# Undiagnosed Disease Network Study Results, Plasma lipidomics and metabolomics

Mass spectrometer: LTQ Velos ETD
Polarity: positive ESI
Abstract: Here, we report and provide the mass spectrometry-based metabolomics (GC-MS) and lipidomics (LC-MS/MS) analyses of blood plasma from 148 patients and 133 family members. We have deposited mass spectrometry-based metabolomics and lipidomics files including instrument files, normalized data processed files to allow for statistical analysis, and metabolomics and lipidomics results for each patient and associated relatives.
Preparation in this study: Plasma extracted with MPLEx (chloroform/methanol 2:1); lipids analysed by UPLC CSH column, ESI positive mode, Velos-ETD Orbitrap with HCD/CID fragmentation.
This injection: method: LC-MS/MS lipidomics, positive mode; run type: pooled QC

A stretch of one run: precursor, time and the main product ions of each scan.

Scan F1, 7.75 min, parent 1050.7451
104.1069 -- 55, 184.0733 -- 100, 504.3456 -- 9,
511.3888 -- 9, 522.3561 -- 47, 523.3588 -- 6,
529.3995 -- 49, 530.4013 -- 4

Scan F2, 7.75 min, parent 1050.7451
504.2999 -- 17, 511.3600 -- 18, 522.3080 -- 100,
528.5943 -- 5, 529.3516 -- 100, 536.3378 -- 7,
543.3553 -- 6, 625.4025 -- 26, 632.4497 -- 25

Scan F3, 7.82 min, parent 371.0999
149.0447 -- 6, 266.9987 -- 57, 268.9776 -- 4,
281.0511 -- 11, 285.0095 -- 100, 299.0613 -- 7,
355.0695 -- 88

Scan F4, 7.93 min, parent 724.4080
181.0851 -- 8, 184.0673 -- 11, 203.1050 -- 14,
218.1671 -- 9, 219.2596 -- 12, 229.0936 -- 5,
260.0948 -- 15, 356.0891 -- 15, 383.6606 -- 9,
425.3057 -- 8, 436.1946 -- 10, 443.4481 -- 9,
452.8635 -- 8, 454.1518 -- 9, 480.3063 -- 5,
537.3994 -- 7, 545.3889 -- 7, 549.6871 -- 15,
606.5151 -- 12, 621.0915 -- 20, 636.7620 -- 20,
637.4031 -- 65, 638.2328 -- 100, 639.4077 -- 18,
659.2421 -- 21, 660.1561 -- 17, 664.0995 -- 5,
666.5673 -- 30, 674.5873 -- 10, 681.4443 -- 8,
688.5817 -- 28, 689.4951 -- 5, 692.7286 -- 5,
706.3058 -- 31, 707.3337 -- 27, 708.5313 -- 9

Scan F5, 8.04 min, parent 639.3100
393.0864 -- 4, 394.0891 -- 8, 395.0906 -- 6,
526.1844 -- 13, 527.1855 -- 28, 582.2457 -- 23,
583.2481 -- 100, 639.3121 -- 17

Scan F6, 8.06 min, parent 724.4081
184.1555 -- 24, 216.0463 -- 19, 284.1214 -- 12,
311.1224 -- 14, 375.7673 -- 13, 397.1107 -- 29,
398.1845 -- 12, 429.3636 -- 13, 448.2937 -- 13,
454.1710 -- 16, 459.4340 -- 13, 472.1754 -- 23,
491.4437 -- 13, 517.3553 -- 29, 534.2487 -- 13,
544.4622 -- 49, 562.4378 -- 53, 574.3410 -- 37,
592.3876 -- 12, 617.9208 -- 14, 621.2595 -- 41,
637.2114 -- 60, 638.5800 -- 69, 639.3787 -- 36,
655.4421 -- 12, 658.8514 -- 25, 660.4302 -- 17,
661.3215 -- 15, 665.6458 -- 52, 674.5811 -- 22,
678.3287 -- 16, 680.6181 -- 12, 691.9861 -- 30,
706.3998 -- 100, 707.4457 -- 21, 716.5671 -- 12

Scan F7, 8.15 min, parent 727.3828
369.1826 -- 27, 557.2105 -- 13, 613.2678 -- 70,
638.4919 -- 5, 669.3307 -- 100, 727.3882 -- 6

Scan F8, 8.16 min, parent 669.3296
181.0262 -- 16, 245.0939 -- 7, 283.1094 -- 11,
313.1200 -- 28, 369.1827 -- 100, 557.2066 -- 52,
613.2688 -- 100, 669.3317 -- 52

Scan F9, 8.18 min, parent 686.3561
174.0293 -- 10, 184.0731 -- 100, 206.0849 -- 7,
208.1107 -- 7, 226.0636 -- 16, 230.0931 -- 27,
241.0627 -- 14, 245.0931 -- 14, 255.2315 -- 11,
262.7171 -- 8, 386.2091 -- 91, 401.2090 -- 77,
410.1402 -- 10, 415.3962 -- 7, 468.1461 -- 11,
494.5425 -- 10, 602.9503 -- 9, 620.3935 -- 7,
650.2462 -- 8

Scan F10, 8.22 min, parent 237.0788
104.0435 -- 18, 109.0971 -- 7, 113.9143 -- 6,
121.0112 -- 4, 123.1140 -- 10, 137.0988 -- 8,
149.0871 -- 4, 177.0786 -- 4, 191.1832 -- 9,
195.0189 -- 4, 209.0306 -- 5, 219.0935 -- 100,
223.0520 -- 5

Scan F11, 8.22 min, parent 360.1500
80.9351 -- 9, 88.0012 -- 11, 118.9972 -- 6,
139.0196 -- 7, 165.0922 -- 9, 187.1044 -- 15,
205.8781 -- 14, 234.2276 -- 7, 240.1029 -- 17,
254.2319 -- 7, 272.1617 -- 10, 283.2658 -- 17,
286.8722 -- 19, 297.2314 -- 13, 300.9459 -- 33,
302.0519 -- 17, 304.1554 -- 6, 311.1845 -- 100,
314.3113 -- 9, 318.2829 -- 5, 319.9132 -- 24,
323.1267 -- 8, 328.0274 -- 23, 341.0844 -- 6,
342.1977 -- 23, 343.1527 -- 72, 347.6830 -- 22

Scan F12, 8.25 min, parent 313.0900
91.0382 -- 4, 107.0521 -- 23, 109.0488 -- 5,
163.0598 -- 4, 207.0323 -- 28, 208.0323 -- 31,
209.0287 -- 39, 210.0113 -- 7, 211.0080 -- 8,
223.0275 -- 31, 224.0276 -- 34, 225.0419 -- 77,
226.0432 -- 88, 227.0072 -- 4, 227.0394 -- 100,
241.0378 -- 40, 242.0381 -- 50, 243.0342 -- 58

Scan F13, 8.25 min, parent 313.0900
73.1030 -- 4, 88.9999 -- 8, 90.9761 -- 6,
181.0696 -- 6, 206.9858 -- 39, 207.9108 -- 48,
208.9621 -- 66, 210.0788 -- 10, 210.9597 -- 10,
222.9211 -- 43, 223.9845 -- 54, 224.9557 -- 100,
226.1349 -- 11, 227.0325 -- 28, 240.9052 -- 18,
242.0094 -- 10, 243.0514 -- 25, 257.2401 -- 9,
280.1911 -- 7, 281.0688 -- 8, 295.2551 -- 7

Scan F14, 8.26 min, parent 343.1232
99.0070 -- 4, 123.0193 -- 12, 137.0336 -- 5,
160.9695 -- 13, 171.1094 -- 12, 197.2516 -- 5,
227.2716 -- 7, 229.1614 -- 4, 240.2656 -- 37,
246.1145 -- 16, 247.2305 -- 9, 248.1064 -- 16,
255.2602 -- 25, 257.2110 -- 11, 263.2684 -- 8,
265.2190 -- 20, 274.9456 -- 8, 282.2162 -- 91,
283.2077 -- 94, 284.9754 -- 18, 295.2101 -- 25,
301.0311 -- 28, 301.9938 -- 5, 311.1707 -- 27,
315.2615 -- 38, 325.2536 -- 100

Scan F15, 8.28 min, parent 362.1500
98.9856 -- 84, 105.1063 -- 24, 109.1216 -- 56,
111.0228 -- 21, 114.9232 -- 19, 135.0778 -- 11,
137.1410 -- 6, 139.1016 -- 37, 153.1457 -- 15,
172.0965 -- 27, 180.0047 -- 21, 195.0471 -- 17,
208.1313 -- 25, 209.0865 -- 11, 225.0355 -- 17,
225.9180 -- 12, 227.1875 -- 9, 238.1155 -- 15,
244.1832 -- 7, 269.1805 -- 19, 271.0336 -- 16,
272.2593 -- 20, 280.8359 -- 37, 283.9533 -- 31,
301.2557 -- 25, 302.2226 -- 12, 304.0831 -- 49,
306.0996 -- 9, 313.1677 -- 56, 313.9304 -- 35,
328.2659 -- 8, 334.2846 -- 26, 342.8246 -- 15,
362.1553 -- 100

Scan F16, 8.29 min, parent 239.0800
89.0179 -- 23, 100.9967 -- 12, 109.1430 -- 7,
113.0675 -- 5, 123.0544 -- 17, 131.1033 -- 4,
133.0437 -- 62, 138.9183 -- 22, 141.0343 -- 5,
151.0016 -- 18, 159.1880 -- 7, 161.1513 -- 22,
165.1574 -- 19, 181.0747 -- 41, 182.1060 -- 5,
183.0757 -- 22, 193.0716 -- 6, 195.1047 -- 6,
197.0276 -- 8, 203.2127 -- 7, 211.0935 -- 29,
220.2399 -- 6, 221.2425 -- 100, 224.1029 -- 6,
224.9807 -- 6

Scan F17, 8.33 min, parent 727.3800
154.9187 -- 4, 184.0727 -- 16, 325.3884 -- 4,
357.1474 -- 5, 369.1834 -- 6, 581.5303 -- 5,
613.2664 -- 30, 669.3307 -- 100, 727.3890 -- 33

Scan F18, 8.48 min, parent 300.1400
95.1209 -- 4, 139.0294 -- 5, 151.0942 -- 4,
204.1031 -- 5, 216.1076 -- 4, 240.0321 -- 5,
264.2917 -- 8, 272.2361 -- 8, 282.1780 -- 100,
283.1600 -- 30

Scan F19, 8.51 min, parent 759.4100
184.0734 -- 16, 241.0627 -- 5, 245.0935 -- 11,
371.1977 -- 6, 401.2088 -- 100, 701.3577 -- 59

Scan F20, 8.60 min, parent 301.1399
106.0644 -- 1, 240.2323 -- 2, 245.0773 -- 1,
301.1427 -- 100

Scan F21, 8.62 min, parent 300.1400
100.1218 -- 26, 128.1131 -- 7, 135.0057 -- 6,
137.0846 -- 9, 147.0988 -- 7, 152.0375 -- 10,
152.9239 -- 5, 167.9997 -- 9, 169.1658 -- 5,
196.2528 -- 5, 197.1087 -- 5, 208.0982 -- 8,
209.0652 -- 5, 210.1829 -- 4, 226.2573 -- 12,
227.1477 -- 8, 239.2309 -- 14, 240.1483 -- 23,
241.0779 -- 9, 243.1692 -- 5, 254.1050 -- 5,
259.2573 -- 5, 264.1311 -- 16, 265.3252 -- 11,
267.1935 -- 8, 268.2736 -- 4, 280.1970 -- 8,
282.2052 -- 81, 283.1409 -- 100

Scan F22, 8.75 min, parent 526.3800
104.1067 -- 5, 184.0732 -- 100, 185.0768 -- 39,
186.0776 -- 31, 508.3668 -- 4, 526.3773 -- 6

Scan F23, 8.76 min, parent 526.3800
183.9973 -- 73, 185.0239 -- 35, 186.0334 -- 23,
507.3669 -- 9, 508.3169 -- 100, 509.3494 -- 6

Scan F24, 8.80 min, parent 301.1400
240.2320 -- 2, 282.2792 -- 1, 283.2635 -- 5,
284.2665 -- 4, 301.1429 -- 100

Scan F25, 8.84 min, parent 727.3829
184.0257 -- 15, 254.3110 -- 11, 287.3543 -- 11,
307.2310 -- 18, 364.4275 -- 25, 371.2321 -- 14,
374.9740 -- 14, 412.8741 -- 12, 471.1085 -- 25,
473.1245 -- 13, 525.1396 -- 11, 546.4943 -- 14,
547.2156 -- 20, 591.3098 -- 29, 607.3090 -- 19,
609.4292 -- 25, 624.0742 -- 17, 627.3851 -- 11,
629.0631 -- 39, 639.1237 -- 24, 642.3555 -- 81,
653.3448 -- 25, 664.2460 -- 21, 667.2642 -- 45,
668.3290 -- 35, 669.3997 -- 100, 677.5705 -- 10,
682.5098 -- 14, 684.4217 -- 11, 685.4575 -- 11,
691.2456 -- 22, 695.2791 -- 16, 698.0170 -- 50,
708.2873 -- 26, 709.3057 -- 47, 710.4814 -- 14

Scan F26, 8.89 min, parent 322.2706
321.0804 -- 1, 321.1147 -- 1, 321.1506 -- 1,
321.1678 -- 1, 321.2100 -- 100, 321.2731 -- 1,
321.3065 -- 1, 321.3252 -- 1, 322.1475 -- 1,
322.1707 -- 1, 322.2137 -- 23, 322.2712 -- 74,
322.3357 -- 1

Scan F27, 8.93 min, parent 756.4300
100.8631 -- 6, 130.0546 -- 6, 184.0730 -- 100,
198.8458 -- 7, 207.1431 -- 5, 255.1246 -- 6,
338.3454 -- 8, 369.1761 -- 9, 371.1620 -- 7,
472.2749 -- 7, 573.4108 -- 11, 613.2682 -- 25,
658.4409 -- 12, 661.4186 -- 42, 662.4305 -- 22,
669.3331 -- 25, 670.9865 -- 12, 697.4000 -- 14

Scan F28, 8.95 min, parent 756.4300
183.9848 -- 14, 271.2878 -- 8, 309.1487 -- 9,
440.2885 -- 12, 473.3246 -- 16, 474.1665 -- 10,
503.4180 -- 9, 518.3782 -- 9, 611.4271 -- 8,
613.1423 -- 35, 620.4329 -- 9, 626.4575 -- 11,
640.4843 -- 11, 655.3542 -- 8, 658.4197 -- 41,
662.4226 -- 13, 663.3707 -- 9, 669.3008 -- 100,
671.2437 -- 78, 672.2180 -- 14, 688.5833 -- 12,
693.7651 -- 21, 695.6859 -- 13, 696.7095 -- 16,
697.5402 -- 55, 698.5296 -- 34, 699.5442 -- 12,
706.3407 -- 8, 709.6808 -- 13, 713.4554 -- 65,
720.5926 -- 13, 724.5988 -- 34, 737.4985 -- 8,
738.3363 -- 35, 739.3406 -- 27, 743.9648 -- 13

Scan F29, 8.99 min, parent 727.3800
181.0300 -- 10, 182.9297 -- 9, 184.0172 -- 21,
327.1766 -- 100, 328.1644 -- 9, 329.1462 -- 15,
380.0415 -- 10, 409.0955 -- 11, 425.2169 -- 9,
465.1694 -- 9, 539.1430 -- 27, 546.3964 -- 12,
567.2383 -- 22, 585.8885 -- 9, 591.3813 -- 9,
603.4436 -- 23, 623.6415 -- 22, 628.9459 -- 12,
641.5815 -- 17, 642.3246 -- 58, 645.3892 -- 14,
653.5140 -- 19, 664.0177 -- 9, 667.4609 -- 50,
668.3111 -- 51, 669.3340 -- 90, 670.4537 -- 11,
671.4155 -- 10, 676.2874 -- 14, 679.1730 -- 13,
683.3859 -- 15, 691.5039 -- 12, 695.4049 -- 23,
698.4609 -- 23, 709.3739 -- 56, 710.4880 -- 39

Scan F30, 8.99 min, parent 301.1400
189.0033 -- 5, 240.2476 -- 70, 241.2958 -- 13,
245.1098 -- 14, 273.1342 -- 5, 282.2772 -- 6,
284.2426 -- 100
